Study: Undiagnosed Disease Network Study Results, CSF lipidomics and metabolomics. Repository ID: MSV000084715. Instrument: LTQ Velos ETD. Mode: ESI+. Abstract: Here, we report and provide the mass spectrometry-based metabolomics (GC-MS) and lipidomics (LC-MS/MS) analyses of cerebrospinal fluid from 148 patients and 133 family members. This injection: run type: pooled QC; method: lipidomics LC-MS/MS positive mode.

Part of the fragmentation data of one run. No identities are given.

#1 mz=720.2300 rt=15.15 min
<Mz>223.0806 281.0663 283.0605 297.1673 299.0660 345.0067 355.0626 357.1694 358.1244 359.1269 371.1119 372.4192 373.1175 374.1707 375.1208 429.0991 430.0439 431.1286 432.0831 433.1019 446.2244 447.1942 448.1266 449.2606 523.2612 631.2246 635.0188 654.5998 655.2180 669.1057 670.2278 671.2068 684.3121 685.1912 701.6928 702.6899</Mz>
<int>3 3 3 4 6 3 5 8 5 3 3 6 10 3 5 5 12 30 16 17 4 21 10 14 3 2 4 4 12 4 15 100 5 40 3 4</int>

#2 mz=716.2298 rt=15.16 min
<Mz>147.0661 149.0455 207.0319 221.0850 223.0640 225.0426 237.0798 266.9991 281.0517 285.0100 299.0621 311.0998 341.0184 355.0704 359.0295 371.1030 429.0886</Mz>
<int>3 10 3 6 15 8 58 12 30 21 13 4 45 100 26 5 15</int>

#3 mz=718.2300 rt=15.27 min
<Mz>184.0590 283.0909 291.8979 297.0318 355.1059 356.4151 357.1422 371.0753 373.1319 429.1569 430.1238 431.1524 443.1610 444.9171 445.6647 446.9899 469.4016 481.4204 566.4796 632.9820 633.9769 653.0506 655.2674 657.4052 659.2834 660.0710 661.0332 667.5373 669.0364 669.6917 682.3692 683.2463 699.6292 700.5963 701.6036 709.7109</Mz>
<int>17 5 6 7 11 6 12 6 7 18 15 38 5 15 6 31 7 6 5 17 5 15 5 8 8 5 8 9 100 5 5 62 9 30 11 6</int>

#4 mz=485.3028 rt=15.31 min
<Mz>105.9728 109.1013 123.0417 150.8666 164.9214 175.0523 177.9751 181.0830 186.7994 195.0983 208.1038 209.0786 223.0931 237.1125 240.2462 251.1236 256.2633 267.1222 269.9959 321.3979 340.3249 353.1936 385.1230 425.0886</Mz>
<int>27 34 91 41 82 35 29 100 32 67 33 63 48 40 29 44 71 48 32 36 46 58 33 32</int>

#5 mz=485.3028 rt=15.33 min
<Mz>195.1638 251.2657 253.1854 255.2302 256.2379 267.2552 283.2720 291.0922 309.2243 325.1777 353.2959 355.2471 359.3037 365.2095 367.1267 379.1664 393.1361 397.1550 400.0154 401.1780 409.1369 411.4537 425.1954 426.2393 427.1787 429.1338 438.3050 441.4200 442.2740 443.2087 444.1818 449.1768 453.4534 467.4038 468.3158 476.7083</Mz>
<int>10 14 18 9 23 16 11 13 11 24 33 23 42 10 12 11 9 13 18 10 9 17 100 12 60 10 10 14 10 11 10 16 19 92 43 33</int>

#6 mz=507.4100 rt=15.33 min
<Mz>91.9188 109.9243 115.1068 168.9297 173.9509 185.0004 225.0072 239.0127 240.9377 243.0174 252.8029 336.0540 343.0164 357.1459 371.1656 389.0241 407.9611 424.9895 436.1073 438.0270 447.2840 460.9448 488.9494 489.9488 507.4096</Mz>
<int>9 9 11 10 57 10 18 12 36 40 12 10 32 28 17 9 17 19 9 12 11 15 100 18 16</int>

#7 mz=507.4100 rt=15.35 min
<Mz>225.0533 241.0597 243.1085 253.0416 271.0928 283.0266 291.2577 307.1727 349.0714 357.2151 367.1261 387.2563 393.0577 395.1586 403.2735 405.1914 407.2196 413.1367 419.1877 421.2487 422.4071 431.4776 433.1859 445.3062 447.2632 448.3384 449.3151 451.3267 461.6626 463.2430 464.2882 471.3866 475.3601 489.2840 490.4094 499.0858</Mz>
<int>11 6 5 8 9 10 7 6 6 7 7 6 6 12 5 5 8 5 6 7 12 6 12 11 56 34 27 6 6 12 8 15 6 100 16 19</int>

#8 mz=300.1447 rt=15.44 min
<Mz>99.0130 123.0515 142.1671 161.0763 167.9456 175.1500 182.0301 189.0399 200.0582 203.2262 211.1108 215.0271 225.1690 226.2351 237.0904 240.1979 241.1230 243.0497 244.2320 245.1680 255.2873 255.9760 258.1793 259.0724 264.1805 265.2411 270.2322 282.1688 283.2136</Mz>
<int>2 3 2 3 3 3 2 7 3 5 4 11 5 4 5 10 11 3 3 2 7 6 6 3 9 4 2 56 100</int>

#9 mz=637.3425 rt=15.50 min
<Mz>281.1221 297.1205 311.1602 319.0606 337.1993 353.2026 367.2151 375.0915 385.2059 417.1465 431.1667 581.2483 637.3337</Mz>
<int>3 3 4 2 4 7 10 39 4 4 93 5 100</int>

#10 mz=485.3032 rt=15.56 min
<Mz>123.0441 139.1345 165.1911 239.0521 251.1408 253.2020 267.0838 291.1951 295.0608 297.0971 309.2009 311.2169 315.1206 324.9713 353.2291 355.1680 359.1927 369.1560 373.1682 385.2331 397.1402 403.0794 409.3928 411.2022 425.1682 426.2002 427.2120 429.1913 442.9684 449.1298 450.2082 455.2100 467.2699 468.3219 475.8524 476.7471</Mz>
<int>20 11 12 10 11 17 13 12 12 15 16 15 10 11 18 16 18 18 10 11 22 12 15 15 100 13 47 22 10 16 11 13 98 35 10 13</int>

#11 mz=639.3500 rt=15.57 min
<Mz>243.0188 255.0787 256.0824 281.1313 282.1342 283.1354 297.1264 298.1317 311.1415 312.1447 313.1468 337.1935 338.1970 339.1992 353.1892 354.1917 367.2042 368.2074 369.2102 375.1131 376.1162 377.1185 385.2150 386.2193 387.2216 418.1658 431.1758 432.1793 433.1814 450.1335 451.1338 583.2835 607.3204 639.3498</Mz>
<int>1 1 1 2 2 1 1 1 4 5 3 3 3 2 1 1 5 9 5 3 4 2 1 2 1 1 12 25 15 1 1 1 1 100</int>

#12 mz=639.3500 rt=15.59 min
<Mz>281.1375 282.1259 311.1455 312.1531 313.1974 337.2143 338.1790 339.2701 353.2572 354.2602 355.1743 367.2008 368.2122 369.1931 375.1205 376.0999 377.0917 385.2376 386.2232 387.2018 417.1873 418.1710 419.1515 431.2564 432.1966 433.1724 582.3185 583.2827 607.3166</Mz>
<int>3 3 4 4 2 3 4 3 3 3 2 7 11 7 30 40 21 3 4 3 2 4 2 54 100 64 3 6 2</int>

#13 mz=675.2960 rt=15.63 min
<Mz>184.0735 387.1031 469.1520</Mz>
<int>100 2 6</int>

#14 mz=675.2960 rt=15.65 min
<Mz>181.0648 184.0666 197.1171 285.2571 311.1694 328.9453 345.2576 353.3054 423.3347 469.1033 475.2032 487.2410 489.0717 497.2699 501.3396 508.8474 525.2001 543.4596 545.3289 586.4805 587.3448 589.9547 590.9476 593.1486 599.5700 601.4111 611.9355 615.3500 617.3860 619.3395 631.0659 639.2020 640.3552 646.4549 657.3652 658.4715</Mz>
<int>3 100 3 3 3 3 4 3 3 17 3 3 3 3 4 2 3 5 5 3 4 7 4 6 4 5 3 15 9 8 3 6 4 3 46 7</int>

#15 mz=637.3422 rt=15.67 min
<Mz>281.0885 297.1219 311.1077 319.1259 337.1701 353.1851 367.1784 375.0878 385.1849 417.1463 431.1709 581.2244 637.3400</Mz>
<int>2 4 4 2 4 9 10 42 4 4 100 7 92</int>

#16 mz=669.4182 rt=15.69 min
<Mz>281.1440 337.3600 353.2881 363.1445 369.2374 419.1805 421.7780 423.1604 445.4369 455.4217 469.3141 493.4895 496.6571 509.5200 524.4160 539.4089 551.1880 565.3235 567.6055 581.3492 584.0797 584.8554 587.1902 606.5337 609.4789 610.7742 611.4735 613.2926 623.6830 633.2833 641.3228 647.7413 649.4784 651.3761 652.3434 660.6053</Mz>
<int>6 5 5 7 5 8 11 6 6 7 13 10 8 8 7 10 7 10 5 8 19 5 4 5 10 18 100 52 7 16 5 9 5 33 10 12</int>

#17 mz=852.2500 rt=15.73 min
<Mz>267.0872 281.1669 282.1089 283.0205 297.0987 342.2009 355.0480 356.0017 357.0536 371.1125 372.1704 373.0533 429.1578 430.1368 431.1293 445.1994 446.2831 447.1877 502.9809 504.2216 505.2125 507.3465 519.1459 521.2898 577.2566 578.3212 579.1904 594.2313 595.1837 602.4667 789.5902 794.4106 815.7047 816.6307 817.3383 834.4178</Mz>
<int>3 6 3 3 3 3 26 10 13 7 4 9 5 3 5 11 4 10 5 5 18 4 3 4 3 4 10 3 5 2 5 2 4 27 100 3</int>

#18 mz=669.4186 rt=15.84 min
<Mz>196.0968 196.1080 253.0791 255.8962 311.2990 335.0677 570.0021</Mz>
<int>63 59 68 62 100 56 65</int>

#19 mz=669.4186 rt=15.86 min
<Mz>325.2478 351.2237 369.1398 425.3412 453.3347 479.5285 481.2743 483.3421 487.3238 489.1143 497.2879 525.3375 539.2570 551.3288 557.2635 568.2250 571.4225 579.3969 581.4037 584.0291 585.0748 587.1876 593.4224 595.3366 606.4222 607.1094 609.3251 610.3370 611.3524 612.2094 613.3883 625.3406 633.4031 637.4760 651.4724 652.5959</Mz>
<int>11 10 12 10 15 14 20 21 12 18 14 16 18 14 11 12 24 9 10 22 21 22 10 13 11 12 55 12 50 11 30 15 32 10 100 47</int>

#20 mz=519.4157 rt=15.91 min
<Mz>155.1461 209.1857 255.1652 287.1362 297.0271 307.0858 311.2730 317.1776 329.1863 378.3577 379.4355 384.4204 385.1193 387.2958 405.2300 423.1853 430.0885 431.2466 434.2449 435.0304 443.2661 445.2887 447.2593 459.2489 460.1622 461.2119 463.1325 474.7143 475.4741 476.1739 483.1453 484.2706 501.3001 502.3557 510.7839 513.5166</Mz>
<int>8 7 14 7 10 11 12 8 9 10 14 11 11 20 7 9 12 21 8 8 9 19 8 57 11 48 8 7 9 8 23 10 100 49 10 19</int>

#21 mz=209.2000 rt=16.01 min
<Mz>113.0806 121.1243 124.0991 125.1181 139.1474 149.0083 151.1079 153.1356 163.1172 165.1398 167.0679 173.1150 181.1264 191.0684 192.2430</Mz>
<int>5 3 3 4 25 64 12 8 8 2 39 3 7 100 8</int>

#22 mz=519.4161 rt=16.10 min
<Mz>155.1629 157.0631 247.1446 279.0164 287.0743 291.1824 329.3212 337.2929 371.1279 384.3605 385.0440 399.2187 419.2507 425.1462 431.3570 434.2220 435.0558 443.4311 445.1696 457.2769 459.3391 461.0365 462.2407 474.3191 475.2407 476.2041 477.3115 483.2790 484.5580 487.5307 489.4691 491.1772 501.3163 502.3415 510.1016 511.1282</Mz>
<int>8 7 8 7 7 7 8 10 9 11 10 7 9 8 22 8 10 11 20 10 51 75 8 8 17 11 11 10 13 8 12 9 100 22 11 13</int>

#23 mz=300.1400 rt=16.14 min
<Mz>107.0624 124.0869 142.1829 165.0477 199.0355 212.0459 214.9303 223.1935 229.1111 236.0072 240.0834 241.0294 242.1037 254.3021 258.1369 264.3255 265.1284 268.2493 271.9839 281.1577 282.2822 283.1831</Mz>
<int>2 4 2 5 4 3 3 3 4 3 12 16 2 6 4 3 4 3 3 3 34 100</int>

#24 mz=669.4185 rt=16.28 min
<Mz>323.2444 433.3033 439.0035 455.2393 524.2422 555.3125 571.5862 584.0740 605.3148 611.3942 612.2643 613.4212 624.3495 626.5084 637.4160 648.6940 651.2655</Mz>
<int>4 3 3 5 3 3 3 5 2 100 4 3 3 3 4 3 3</int>

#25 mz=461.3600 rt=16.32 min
<Mz>83.0976 85.1007 99.0890 141.1494 149.0865 155.1423 275.2051 287.9150 289.1469 303.1511 307.1837 321.2897 443.3423 445.2799 453.2740</Mz>
<int>9 40 42 75 6 64 3 3 100 92 34 25 2 4 4</int>

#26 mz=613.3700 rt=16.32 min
<Mz>444.1814 445.1846 499.2414 500.2441 501.2475 556.3066 557.3098 613.3765</Mz>
<int>9 11 5 47 100 5 22 2</int>

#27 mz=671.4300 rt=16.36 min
<Mz>209.1210 223.1225 367.3195 371.0693 401.1938 404.9149 409.3461 411.3394 431.2009 441.2100 457.4048 465.1872 487.5103 541.3934 556.2828 559.3157 573.3535 586.3627 597.2855 599.0840 608.3898 609.5036 611.2664 612.3812 613.3309 615.3061 615.9312 626.9666 635.3781 652.5119 653.3958 654.5851</Mz>
<int>2 3 3 3 2 2 2 2 4 3 2 3 4 8 4 8 2 3 3 4 3 3 27 100 16 7 2 5 4 4 13 5</int>

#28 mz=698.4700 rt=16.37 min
<Mz>311.2537 355.0392 367.0839 371.0572 453.4018 611.3337 613.1566 637.5792 638.3109 639.2933 652.8549 654.8885 679.4601 680.4814 681.5355</Mz>
<int>2 4 7 13 3 100 5 3 6 4 2 2 2 7 14</int>

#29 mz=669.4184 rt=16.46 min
<Mz>297.3404 311.1885 335.3813 339.3303 367.3415 369.1419 390.0101 407.4941 421.5190 423.2577 430.2784 453.4420 477.1714 479.2672 481.5508 537.2780 545.5287 567.4261 569.3784 584.2014 588.4617 592.4515 593.8489 595.4750 597.6371 606.4583 609.3113 611.3601 613.2156 625.5962 626.2203 629.9302 633.1458 647.0248 650.6442 651.3231</Mz>
<int>7 5 9 6 7 7 6 9 8 9 6 5 7 7 5 11 6 8 6 23 6 13 13 6 12 6 36 100 17 15 6 8 6 11 8 41</int>

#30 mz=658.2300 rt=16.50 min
<Mz>163.0607 237.0798 238.0805 239.0763 311.0987 312.0988 313.0960</Mz>
<int>7 100 30 42 6 3 4</int>

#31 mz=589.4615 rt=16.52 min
<Mz>253.3092 269.2029 270.3266 271.1880 277.1646 295.1326 311.1301 327.2189 357.2359 385.2230 399.1549 413.1649 438.9806 444.0543 459.3581 469.4527 491.2471 501.3998 503.7635 505.0672 507.2023 513.2646 515.1610 526.4022 528.5177 529.2339 530.7756 531.4430 532.4577 545.2729 553.3017 559.3827 570.6492 571.4684 572.5052 581.0084</Mz>
<int>5 5 4 5 4 4 6 4 6 4 6 4 7 4 12 19 4 6 7 16 4 5 6 5 4 38 20 100 6 7 7 7 14 37 22 8</int>

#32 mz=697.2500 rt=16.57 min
<Mz>311.3242 371.2409 377.2788 395.2265 398.4724 439.2385 453.2221 483.4609 523.0900 527.2333 535.1512 547.2623 565.2193 579.2484 581.5726 582.3796 585.3041 598.4984 599.3156 603.4573 609.2734 612.2875 615.1888 622.4359 623.3658 634.4133 637.0545 637.9759 639.1935 651.4662 653.3105 661.1276 662.1866 678.5677 679.5428 680.6220</Mz>
<int>18 7 10 10 7 8 20 10 8 8 10 9 7 11 8 7 9 9 8 9 15 20 8 8 17 11 28 7 53 7 11 29 14 21 100 26</int>

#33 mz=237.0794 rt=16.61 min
<Mz>125.1311 138.1346 139.0795 159.0833 161.2088 167.1389 171.0981 175.0512 177.1183 179.0674 181.0390 191.2093 193.2120 194.0885 195.2208 201.1586 209.2051 218.2436 219.1975 220.2125</Mz>
<int>5 7 4 4 2 2 3 4 19 25 3 7 6 2 10 9 10 7 100 11</int>

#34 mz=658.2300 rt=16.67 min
<Mz>163.0610 237.0798 238.0803 239.0763 311.0990 313.0977</Mz>
<int>5 100 29 41 6 3</int>

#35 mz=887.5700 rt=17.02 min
<Mz>341.4187 343.3542 627.6064 733.7184 802.8826 869.7324</Mz>
<int>4 4 100 2 3 5</int>

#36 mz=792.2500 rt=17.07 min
<Mz>281.0810 282.0636 283.1030 298.9760 341.1257 355.1597 356.0848 357.0991 371.0439 372.2868 373.1224 429.1298 430.1703 431.0707 445.1154 446.1092 447.0803 503.0786 504.0652 505.1613 520.2830 521.2198 727.1931 741.9058 743.1224 756.4888 757.1826</Mz>
<int>7 2 5 3 3 6 2 9 5 3 3 10 9 16 7 4 8 18 16 36 2 8 4 10 100 3 30</int>

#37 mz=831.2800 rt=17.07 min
<Mz>184.0889 217.0904 267.2790 351.2648 385.2022 469.2471 499.5158 503.1846 598.3846 619.7248 622.9465 647.4313 679.1384 701.6175 711.5750 717.4733 729.3707 742.9344 746.1672 756.6855 757.5884 770.5397 771.5421 772.4495 773.2887 777.8118 782.0872 789.1806 793.4246 795.2513 797.7397 799.8083 813.2704 813.9707 814.7071 823.0411</Mz>
<int>100 16 27 17 21 16 14 14 16 16 16 14 17 15 74 14 29 26 44 14 18 31 80 23 35 20 54 24 29 30 19 19 43 53 24 15</int>

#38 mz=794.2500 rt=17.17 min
<Mz>281.0423 283.0159 301.2179 357.1140 372.0939 373.1297 375.2452 430.2839 431.1356 432.1477 433.2015 447.0850 448.1243 503.0901 504.1832 505.1231 506.1782 507.1998 521.1204 522.1107 523.3179 634.2356 635.6692 694.9133 709.2561 729.1050 735.5837 736.4060 742.8652 744.2987 745.2055 756.4619 758.0826 759.3065 775.7368 776.6974</Mz>
<int>5 5 3 10 4 5 5 4 15 9 5 6 6 4 9 36 10 21 8 4 5 4 4 3 9 5 9 12 6 21 100 4 5 34 9 10</int>

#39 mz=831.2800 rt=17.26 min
<Mz>184.1442 221.9857 283.3096 311.2524 385.1509 469.3576 497.2482 501.5594 527.2103 535.6332 587.6210 613.5474 629.5203 643.5308 644.7524 673.5358 689.5704 701.2240 729.5988 730.4558 740.7786 741.7175 746.0623 750.9224 757.5596 768.7701 771.0080 771.6815 772.4451 773.3569 785.6449 795.4111 797.8991 800.2569 813.0415 813.8030</Mz>
<int>25 54 28 32 55 26 30 32 31 24 25 42 24 58 47 67 63 41 84 32 29 24 33 24 58 29 60 100 92 47 28 32 42 40 96 89</int>

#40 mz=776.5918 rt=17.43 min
<Mz>184.0377 262.3033 266.0605 309.1490 392.3438 448.2818 487.2935 491.0999 492.4292 506.3058 565.4688 579.3383 591.4220 593.4891 596.6183 598.8392 614.6367 646.1398 672.4727 686.6555 691.2729 692.2300 698.6945 708.6097 716.3979 717.4507 718.6541 730.4839 733.4210 740.5933 741.5765 742.4873 744.7435 750.6277 758.5956 759.6094</Mz>
<int>9 7 4 4 4 100 4 3 31 4 4 3 9 5 24 4 9 3 5 5 7 4 5 3 8 12 14 3 6 32 11 5 3 7 26 50</int>
